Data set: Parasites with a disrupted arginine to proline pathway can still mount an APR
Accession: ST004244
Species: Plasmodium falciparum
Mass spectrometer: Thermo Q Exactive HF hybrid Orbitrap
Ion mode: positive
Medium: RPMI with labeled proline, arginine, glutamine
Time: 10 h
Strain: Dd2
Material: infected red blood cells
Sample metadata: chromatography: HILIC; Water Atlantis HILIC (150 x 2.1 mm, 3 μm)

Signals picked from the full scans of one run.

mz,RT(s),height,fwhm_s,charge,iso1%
163.133,358,7.5e5,16,-,-
634.406,358,7.2e5,4,1,35
195.087,358,5.7e5,23,1,12
304.284,358,5.5e5,17,-,-
272.294,358,4.5e5,5,1,18
158.027,359,2.1e6,4,1,7
216.085,359,1.1e6,2,-,-
284.330,359,8.3e5,6,-,-
118.065,359,8.1e5,4,-,-
230.247,359,1.0e6,6,1,15
141.000,359,7.1e5,2,-,-
182.190,361,4.1e5,5,1,19
196.169,361,3.6e6,4,-,-
608.391,361,1.3e6,4,1,35
295.286,361,8.5e5,3,1,22
74.096,361,6.0e5,5,-,-
194.154,361,4.6e5,21,-,-
100.075,361,3.4e6,5,-,-
124.087,361,2.6e6,3,-,-
402.357,361,9.4e5,6,-,-
158.027,362,2.0e6,1,-,-
131.156,362,4.1e5,4,1,10
244.263,362,1.5e6,5,1,14
637.467,362,3.9e5,2,2,74
199.188,363,7.2e5,21,1,9
141.958,363,5.1e5,1,-,-
523.854,363,5.0e5,1,1,42
163.133,363,7.5e5,2,-,-
141.000,364,7.7e5,4,-,-
768.549,364,8.5e5,4,1,44
746.568,364,8.2e5,4,1,45
196.169,365,3.7e6,4,-,-
182.985,365,4.9e5,1,-,-
141.958,365,4.1e5,1,-,-
100.075,365,3.6e6,4,-,-
558.318,365,2.0e6,3,1,30
320.294,365,5.3e5,6,-,-
141.000,366,7.0e5,4,-,-
487.177,366,3.4e6,3,1,21
509.159,366,6.7e5,3,1,21
266.074,366,3.4e6,4,1,11
124.087,366,2.3e6,7,-,-
554.286,366,9.1e5,3,1,32
74.096,366,6.3e5,2,-,-
100.075,366,3.0e6,2,-,-
556.302,367,1.2e6,3,1,33
289.292,367,3.4e6,5,1,8
158.027,367,1.7e6,1,-,-
552.269,367,3.9e5,3,1,33
432.279,367,6.4e5,5,1,19
172.133,368,6.3e5,4,-,-
508.302,368,1.3e6,3,1,25
158.027,369,2.0e6,1,-,-
172.133,369,5.7e5,4,-,-
141.000,369,7.4e5,1,-,-
74.096,369,6.1e5,3,-,-
158.027,370,1.8e6,2,-,-
100.075,370,3.3e6,3,-,-
182.985,370,7.7e5,1,-,-
141.958,370,5.3e5,1,-,-
141.000,371,7.2e5,2,-,-
365.104,371,4.8e5,8,1,15
100.075,372,3.2e6,1,-,-
158.027,372,2.0e6,2,1,6
141.000,372,7.2e5,3,-,-
124.087,372,1.9e6,1,-,-
250.079,372,1.2e6,2,1,12
172.133,373,5.1e5,2,-,-
455.187,373,2.8e6,3,1,19
228.097,373,1.1e6,4,-,-
292.226,373,5.0e5,6,1,19
100.075,374,3.3e6,4,-,-
131.162,374,9.3e5,5,-,-
172.133,374,5.4e5,7,-,-
158.027,375,1.8e6,3,-,-
141.000,375,5.9e5,1,-,-
124.087,375,2.0e6,2,-,-
158.027,376,1.6e6,1,-,-
144.982,376,2.9e6,4,-,-
146.980,376,1.3e6,4,1,5
369.383,376,6.6e5,3,1,30
74.096,376,6.4e5,6,-,-
100.075,377,3.5e6,6,-,-
158.027,377,2.2e6,1,-,-
216.085,377,1.2e6,4,-,-
163.133,377,8.0e5,18,-,-
74.096,377,6.5e5,5,-,-
235.180,378,1.3e6,2,-,-
144.982,378,2.6e6,2,-,-
187.225,378,2.1e6,1,-,-
146.980,378,1.1e6,4,-,-
127.073,378,9.4e5,5,-,-
118.065,378,7.3e5,4,-,-
141.958,378,5.3e5,1,-,-
182.985,378,5.0e5,1,-,-
158.027,379,2.0e6,2,-,-
141.000,379,7.5e5,4,-,-
130.159,379,3.7e6,1,-,-
187.225,379,2.1e6,2,-,-
235.180,379,1.5e6,2,1,14
112.050,379,6.5e5,4,-,-
195.087,380,5.2e5,18,-,-
194.154,380,3.8e5,3,-,-
100.075,381,3.2e6,2,-,-
187.225,381,1.9e6,1,-,-
141.000,381,6.6e5,2,-,-
172.133,381,5.2e5,3,-,-
102.128,381,4.1e5,1,-,-
124.087,381,2.0e6,2,-,-
502.292,381,4.3e5,3,1,24
144.982,382,2.0e6,2,-,-
182.985,382,6.9e5,1,-,-
141.958,382,5.7e5,1,-,-
199.188,382,6.3e5,1,-,-
141.000,382,6.2e5,2,-,-
278.211,383,6.5e5,6,1,17
144.982,383,1.7e6,3,-,-
102.128,383,5.0e5,3,-,-
100.076,383,3.2e6,1,-,-
236.114,384,6.4e5,21,1,11
172.133,384,4.4e5,2,-,-
112.050,384,4.1e5,6,1,6
251.175,384,4.6e5,6,-,-
100.076,385,3.1e6,1,-,-
141.000,385,6.4e5,2,-,-
102.128,385,4.7e5,2,-,-
124.087,386,2.0e6,3,-,-
158.027,386,1.9e6,7,-,-
102.128,386,5.1e5,1,-,-
196.169,387,3.7e6,28,-,-
199.188,387,7.0e5,11,-,-
172.133,387,4.6e5,2,-,-
194.154,387,4.2e5,5,1,18
144.982,387,1.5e6,3,-,-
143.118,388,5.5e5,2,-,-
100.075,388,3.4e6,3,-,-
124.087,388,2.2e6,2,-,-
203.052,388,1.4e6,3,1,7
194.115,388,7.2e5,13,1,10
163.133,388,7.8e5,17,-,-
102.128,388,5.4e5,4,-,-
172.133,388,4.9e5,3,-,-
100.076,388,3.1e6,1,-,-
187.225,388,1.8e6,1,-,-
165.113,388,1.1e6,5,-,-
158.027,389,2.0e6,2,-,-
216.085,389,1.1e6,19,-,-
141.000,389,7.3e5,4,-,-
293.083,390,8.3e5,9,-,-
171.149,390,4.8e5,4,-,-
144.982,390,1.6e6,2,-,-
158.027,391,1.7e6,1,-,-
141.958,391,8.5e5,2,-,-
146.980,391,7.8e5,9,-,-
74.096,391,7.4e5,10,-,-
116.107,392,4.2e5,5,-,-
130.159,392,1.5e6,5,-,-
385.378,392,7.9e5,3,1,25
143.118,392,7.2e5,5,-,-
141.000,392,6.5e5,2,-,-
187.225,392,1.7e6,7,-,-
172.133,392,4.7e5,4,-,-
116.107,393,4.5e5,1,-,-
523.854,393,6.1e5,2,1,39
171.149,393,5.5e5,3,-,-
182.985,393,1.2e6,1,-,-
102.128,393,6.2e5,4,1,8
141.000,394,5.9e5,1,-,-
100.112,394,4.0e5,1,-,-
101.071,394,5.1e5,2,-,-
102.128,395,5.9e5,9,-,-
100.112,395,5.4e5,1,-,-
165.113,395,1.4e6,6,-,-
143.118,395,8.5e5,7,-,-
264.195,395,7.3e5,3,-,-
171.149,395,6.6e5,2,-,-
158.027,395,1.7e6,1,-,-
187.225,396,1.6e6,1,-,-
100.112,396,5.9e5,1,1,7
171.149,396,5.9e5,2,-,-
172.133,396,4.9e5,2,-,-
116.107,396,4.9e5,4,-,-
100.075,396,3.2e6,3,-,-
74.096,396,8.4e5,1,1,5
158.027,396,1.7e6,3,-,-
144.982,396,1.1e6,4,-,-
141.000,396,6.4e5,5,-,-
100.075,397,2.9e6,1,-,-
187.225,397,1.5e6,1,-,-
100.112,397,5.8e5,3,-,-
130.159,398,1.0e6,2,-,-
74.096,398,7.5e5,2,-,-
101.071,398,8.8e5,7,1,5
199.188,398,6.1e5,4,-,-
171.149,398,4.1e5,3,-,-
100.075,398,2.9e6,1,-,-
116.107,398,4.2e5,2,-,-
100.075,399,2.9e6,2,-,-
216.085,399,1.0e6,3,-,-
74.096,399,6.5e5,1,-,-
155.154,399,6.2e5,5,-,-
141.958,399,1.7e6,1,-,-
182.985,399,1.7e6,1,-,-
158.027,399,1.4e6,2,-,-
523.854,399,1.1e6,1,1,38
500.838,399,6.1e5,1,1,37
482.827,399,5.9e5,1,-,-
124.087,400,3.5e6,6,1,7
187.225,400,1.2e6,2,-,-
794.603,400,7.3e5,5,1,47
792.588,400,4.0e5,5,1,47
766.572,400,2.2e6,3,1,50
216.085,400,7.8e5,1,-,-
184.073,400,7.0e5,2,-,-
114.066,401,4.8e5,2,-,-
796.618,401,4.3e5,4,1,46
144.982,401,4.6e5,4,-,-
100.075,401,2.5e6,4,-,-
796.583,401,1.3e6,4,1,44
86.950,401,6.2e5,1,-,-
205.097,401,4.1e5,1,-,-
770.604,401,3.9e5,3,-,-
772.618,402,4.5e5,7,-,-
196.169,402,2.4e6,1,-,-
87.622,403,1.3e6,1,-,-
87.398,403,1.2e6,1,-,-
768.588,403,1.2e6,3,1,45
86.950,403,9.5e5,4,-,-
794.567,403,8.2e5,4,1,44
86.951,403,5.7e5,4,-,-
87.062,403,4.4e5,4,-,-
188.070,403,5.2e5,3,1,16
778.536,403,5.1e5,4,1,44
205.097,403,8.8e5,3,1,12
87.399,404,1.7e6,3,-,-
87.622,404,2.9e6,1,-,-
744.588,404,2.8e6,3,1,44
742.573,404,1.4e6,3,1,40
87.734,404,1.2e6,4,-,-
197.151,404,7.5e5,3,2,13
196.647,404,6.0e5,4,1,16
798.598,404,5.4e5,3,-,-
768.550,404,4.8e5,8,-,-
197.154,404,4.7e5,4,2,21
196.650,404,4.5e5,4,1,21
87.398,404,2.4e6,2,-,-
158.027,404,1.3e6,2,-,-
87.622,405,2.5e6,2,-,-
87.623,405,1.2e6,3,-,-
87.510,405,1.1e6,2,-,-
428.372,405,1.7e6,3,1,28
84.508,405,1.6e6,1,-,-
730.572,405,1.1e6,3,1,45
87.734,405,7.1e5,3,-,-
87.286,405,4.9e5,3,-,-
87.174,405,1.1e6,4,-,-
86.065,405,4.8e5,2,-,-
84.619,406,2.7e6,3,-,-
770.566,406,1.2e6,5,1,51
190.146,407,1.9e6,4,2,13
84.619,408,3.6e6,3,-,-
84.620,408,2.2e6,4,-,-
190.394,408,1.0e6,5,-,-
84.731,408,9.0e5,4,-,-
84.731,408,8.9e5,5,-,-
761.544,408,8.4e5,4,-,-
190.397,408,7.2e5,5,2,13
189.640,408,5.6e5,4,-,-
189.643,408,3.9e5,5,-,-
190.144,408,2.2e6,5,-,-
84.284,408,2.1e6,2,-,-
761.618,408,5.4e5,5,-,-
186.221,409,2.7e6,2,-,-
82.950,409,6.2e5,3,-,-
82.951,409,3.8e5,3,-,-
184.073,409,3.4e6,6,1,6
744.552,409,3.3e6,4,1,44
81.618,409,1.2e6,1,-,-
198.185,410,3.1e6,2,-,-
81.393,410,1.8e6,3,-,-
754.535,410,1.8e6,6,1,40
81.394,410,1.3e6,3,-,-
81.505,410,8.1e5,3,-,-
81.505,410,5.8e5,3,-,-
183.136,410,4.7e5,3,1,22
81.617,410,2.7e6,2,-,-
124.087,410,1.7e6,4,-,-
81.729,410,1.1e6,3,-,-
742.536,410,9.0e5,4,1,42
81.729,410,7.3e5,3,-,-
183.640,410,6.5e5,3,2,16
183.642,410,4.8e5,3,2,21
158.027,411,1.3e6,6,-,-
718.536,411,3.4e6,3,1,42
728.520,411,2.0e6,5,1,47
774.563,411,7.7e5,6,1,35
81.618,411,1.3e6,2,-,-
198.185,412,3.4e6,1,-,-
196.169,412,2.5e6,6,-,-
258.169,412,4.4e5,6,-,-
74.096,412,4.8e5,3,-,-
158.027,412,1.5e6,2,-,-
118.065,412,6.3e5,5,-,-
702.505,412,5.9e5,4,1,43
78.503,412,4.9e5,3,-,-
216.085,413,8.6e5,2,-,-
726.503,413,4.3e5,3,1,46
198.185,413,3.7e6,2,1,15
128.131,413,6.7e5,1,-,-
118.065,413,5.1e5,2,-,-
158.027,414,1.2e6,1,-,-
124.087,414,2.7e6,5,-,-
692.520,414,1.2e6,3,1,39
138.127,414,7.2e5,1,-,-
182.985,414,4.8e5,2,-,-
158.027,415,1.3e6,2,-,-
166.086,415,1.1e6,2,-,-
141.000,415,5.3e5,15,-,-
778.594,415,7.1e5,3,1,42
118.065,415,5.0e5,1,-,-
678.505,415,2.0e6,3,1,43
776.577,415,1.1e6,5,1,46
101.071,415,7.0e5,3,-,-
676.489,415,6.2e5,4,1,36
74.096,415,6.0e5,1,-,-
120.081,415,3.9e5,3,1,12
127.125,416,1.6e6,3,1,10
218.100,416,5.3e5,4,1,11
216.085,417,9.5e5,2,-,-
84.508,417,7.9e5,6,-,-
84.508,417,4.9e5,5,-,-
196.169,417,2.8e6,2,-,-
144.982,417,4.5e5,10,-,-
250.180,418,5.6e5,5,1,18
141.000,418,5.6e5,2,-,-
138.128,419,3.0e6,6,1,10
118.065,419,5.9e5,4,-,-
158.027,419,1.8e6,4,-,-
216.085,419,1.0e6,2,1,12
196.169,419,3.1e6,3,-,-
523.854,419,6.5e5,1,-,-
182.985,419,4.9e5,1,-,-
124.087,420,1.5e6,2,-,-
163.133,420,6.5e5,5,-,-
101.071,420,1.1e6,9,1,4
187.225,420,9.3e5,3,-,-
231.170,420,6.5e5,4,1,13
100.075,420,2.7e6,2,-,-
100.075,421,2.5e6,2,-,-
158.027,421,1.9e6,2,1,7
182.081,422,1.2e6,1,1,10
704.484,422,3.9e5,4,1,43
523.854,422,8.3e5,1,1,41
144.982,422,7.8e5,2,1,5
500.838,422,5.8e5,1,-,-
482.827,422,5.2e5,1,-,-
365.276,422,4.9e5,4,-,-
196.169,422,3.0e6,9,-,-
141.000,422,5.1e5,2,-,-
343.294,422,4.2e5,4,1,22
100.075,423,2.6e6,1,-,-
124.087,423,2.3e6,3,-,-
146.165,423,6.9e5,4,-,-
130.159,423,5.5e5,6,-,-
158.027,424,1.1e6,1,-,-
644.425,424,7.4e5,4,1,38
100.075,424,2.5e6,2,-,-
216.085,424,8.1e5,1,-,-
152.107,424,6.1e5,3,1,11
158.027,425,1.4e6,2,-,-
216.085,425,8.9e5,2,-,-
141.000,425,5.4e5,2,-,-
152.107,426,6.3e5,3,-,-
100.075,426,2.5e6,1,-,-
199.189,426,4.8e5,1,-,-
174.136,426,1.3e6,2,-,-
74.096,426,1.0e6,2,-,-
146.165,426,5.7e5,3,-,-
100.075,427,2.6e6,1,-,-
187.225,427,8.4e5,3,-,-
90.091,427,4.3e5,2,-,-
184.073,427,1.1e6,3,1,6
141.000,428,5.1e5,2,-,-
158.027,428,1.5e6,1,-,-
216.085,428,9.1e5,4,-,-
100.075,428,2.4e6,1,-,-
132.102,428,1.6e6,1,-,-
86.096,428,4.5e5,1,-,-
678.468,428,1.5e6,5,1,37
101.071,428,5.8e5,2,-,-
700.451,428,4.0e5,4,-,-
158.027,429,1.4e6,1,-,-
74.096,429,1.2e6,2,-,-
146.165,429,5.5e5,1,-,-
124.087,429,1.0e6,2,-,-
787.667,430,2.2e6,4,1,48
785.651,430,1.7e6,4,1,48
144.982,430,3.9e5,2,-,-
86.096,431,1.3e6,4,1,6
141.000,431,5.3e5,6,-,-
